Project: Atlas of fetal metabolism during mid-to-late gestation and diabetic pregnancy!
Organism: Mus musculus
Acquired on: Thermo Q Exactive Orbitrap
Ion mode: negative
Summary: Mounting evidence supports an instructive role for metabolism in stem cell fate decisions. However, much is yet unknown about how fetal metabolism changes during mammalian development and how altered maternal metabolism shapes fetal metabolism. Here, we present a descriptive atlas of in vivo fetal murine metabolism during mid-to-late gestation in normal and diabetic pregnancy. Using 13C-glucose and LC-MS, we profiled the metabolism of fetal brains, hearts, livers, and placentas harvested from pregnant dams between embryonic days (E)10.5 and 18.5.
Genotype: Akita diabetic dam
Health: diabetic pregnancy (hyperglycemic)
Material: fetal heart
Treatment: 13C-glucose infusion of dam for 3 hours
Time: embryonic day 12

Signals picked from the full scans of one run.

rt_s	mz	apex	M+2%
685	318.8464	2.8e4	-
685	262.8515	2.6e4	-
685	316.8459	2.5e4	-
685	241.8688	2.4e4	-
685	184.9359	2.2e4	-
685	259.8519	1.9e4	-
685	260.8508	1.9e4	-
685	328.8777	1.8e4	-
685	256.8528	1.7e4	-
685	320.8490	1.3e4	-
685	235.8703	1.3e4	-
685	158.9744	1.2e4	-
685	317.8466	1.2e4	-
685	302.8438	9.9e3	-
685	264.8536	9.8e3	-
689	163.9973	7.3e4	-
689	429.2330	1.9e4	-
689	315.8468	1.8e4	-
689	367.2333	1.7e4	-
689	312.8477	1.7e4	-
689	314.8463	1.4e4	-
689	103.9185	1.4e4	-
689	184.8738	9.6e3	-
692	182.8971	6.7e4	-
692	112.0136	2.6e4	-
692	235.9521	2.2e4	-
692	127.0132	1.3e4	-
692	168.0569	1.0e4	-
695	156.0033	1.6e5	-
695	182.9557	1.2e5	-
695	601.0064	1.1e5	23
695	585.0441	9.8e4	-
695	417.2334	4.7e4	-
695	622.9885	4.5e4	-
695	289.0086	2.7e4	-
695	402.9930	2.2e4	-
695	218.0293	2.0e4	-
695	604.0166	1.9e4	-
695	187.1188	1.7e4	-
695	607.0267	1.7e4	-
695	644.9696	1.6e4	-
695	698.9829	1.6e4	-
695	355.2335	1.5e4	-
699	582.0340	7.3e4	27
699	235.0234	5.1e4	-
699	173.0074	5.0e4	-
699	222.9984	1.4e4	-
699	355.9991	1.3e4	-
699	225.0027	9.7e3	-
702	182.9786	4.4e4	-
702	166.0129	4.1e4	-
702	159.1123	3.3e4	-
702	310.8763	1.6e4	-
702	184.9761	1.5e4	-
702	279.0714	1.0e4	-
706	182.9863	6.0e4	-
706	199.1047	1.1e4	-
709	182.9948	3.2e4	-
709	377.9809	2.3e4	-
709	134.9713	1.7e4	-
709	116.9223	1.5e4	-
709	134.9839	1.3e4	-
709	231.9138	1.2e4	-
709	314.8846	1.1e4	-
709	346.8432	1.0e4	-
712	182.9452	4.4e4	-
712	182.9814	3.0e4	-
712	334.8945	1.5e4	-
712	306.8959	1.5e4	-
712	200.9560	1.5e4	-
712	167.0521	1.5e4	-
712	184.9423	1.5e4	-
712	116.9406	1.4e4	-
712	141.0176	1.3e4	-
712	256.8891	1.1e4	-
712	354.8768	1.1e4	-
712	166.0601	9.7e3	-
712	352.8937	9.6e3	-
716	195.9042	1.7e5	-
716	272.8819	9.7e4	-
716	196.9017	3.5e4	-
716	246.9285	2.8e4	-
716	140.9810	2.6e4	-
716	244.8734	1.7e4	-
716	485.1961	1.6e4	-
716	290.8926	1.4e4	-
716	390.9502	1.3e4	-
716	139.9737	1.3e4	-
716	116.9303	1.1e4	-
716	148.9602	1.1e4	-
716	189.9569	1.0e4	-
719	114.9324	1.1e5	-
719	118.9252	5.6e4	-
719	192.9099	5.1e4	-
719	180.9565	4.3e4	-
719	294.9023	3.3e4	-
719	116.9129	1.9e4	-
719	134.8929	1.6e4	-
719	204.0034	1.5e4	-
719	179.0334	1.2e4	-
719	253.0792	1.1e4	-
719	116.9327	9.5e3	-
719	141.9647	9.2e3	-
722	117.9270	2.4e5	-
722	323.1443	1.6e5	-
722	345.1260	4.0e4	-
722	156.9194	3.3e4	-
722	241.0089	2.6e4	-
722	273.8819	2.1e4	-
722	305.9929	2.0e4	-
722	196.8931	1.9e4	-
722	328.0148	1.8e4	-
722	268.0699	1.8e4	-
722	106.9420	1.8e4	-
722	367.1081	1.6e4	-
722	236.8860	1.2e4	-
722	141.9194	1.2e4	-
722	290.0151	9.9e3	-
722	172.8842	9.9e3	-
726	178.9016	4.9e4	-
726	138.9087	4.0e4	-
726	99.9241	3.7e4	-
726	74.9922	2.9e4	-
726	216.8523	2.0e4	-
726	116.9226	1.8e4	-
726	176.0088	1.3e4	-
726	284.0473	1.3e4	-
726	360.8863	1.0e4	-
726	248.0787	9.4e3	-
730	316.8884	3.1e4	-
730	144.9141	2.9e4	-
730	187.9037	2.4e4	-
730	320.8939	2.4e4	-
730	116.9414	1.7e4	-
730	131.9922	1.3e4	-
730	274.8790	9.2e3	-
736	210.0029	1.2e5	-
736	112.0023	6.9e4	-
736	183.9872	5.0e4	-
736	298.9120	4.1e4	-
736	183.0308	2.0e4	-
736	249.0026	1.2e4	-
736	215.0910	9.1e3	-
739	182.9344	1.1e5	-
739	258.9197	3.9e4	-
743	351.0080	2.6e4	-
743	185.0075	2.6e4	-
743	160.9336	1.9e4	-
743	269.0222	1.6e4	-
743	278.9192	1.4e4	-
743	321.0130	1.3e4	-
743	372.9988	1.1e4	-
743	498.1238	1.0e4	-
743	242.1020	9.3e3	-
743	305.0352	9.2e3	-
743	393.0013	9.0e3	-
746	265.0558	1.9e5	-
746	198.9869	1.3e5	-
746	229.0791	1.2e5	-
746	115.9190	1.1e5	-
746	245.0221	7.3e4	-
746	319.0618	6.7e4	-
746	287.0376	5.4e4	-
746	269.0719	5.4e4	-
746	334.1402	5.1e4	-
746	356.1843	4.0e4	-
746	184.9511	3.5e4	-
746	118.0492	3.4e4	-
746	413.1301	2.7e4	-
746	201.0319	2.6e4	-
746	381.2012	2.6e4	-
746	206.0080	2.5e4	-
746	230.0745	2.5e4	-
746	293.1746	2.3e4	-
746	263.0792	2.2e4	-
746	476.1427	2.1e4	-
746	453.1232	2.0e4	-
746	345.0579	1.9e4	-
746	145.1157	1.8e4	-
746	371.1742	1.8e4	-
746	440.1036	1.8e4	-
746	212.0874	1.7e4	-
746	269.0599	1.7e4	-
746	307.0274	1.5e4	-
746	190.0127	1.4e4	-
746	154.9967	1.3e4	-
746	417.1526	1.3e4	-
746	301.0638	1.2e4	-
746	285.0148	1.2e4	-
746	99.0064	9.7e3	-
746	367.0398	9.1e3	-
746	111.0435	9.1e3	-
749	219.0648	1.1e5	-
749	291.0538	8.7e4	-
749	251.0612	8.0e4	-
749	285.0367	7.0e4	-
749	223.0865	5.6e4	-
749	188.9926	5.3e4	-
749	234.0030	5.3e4	-
749	331.1821	4.0e4	-
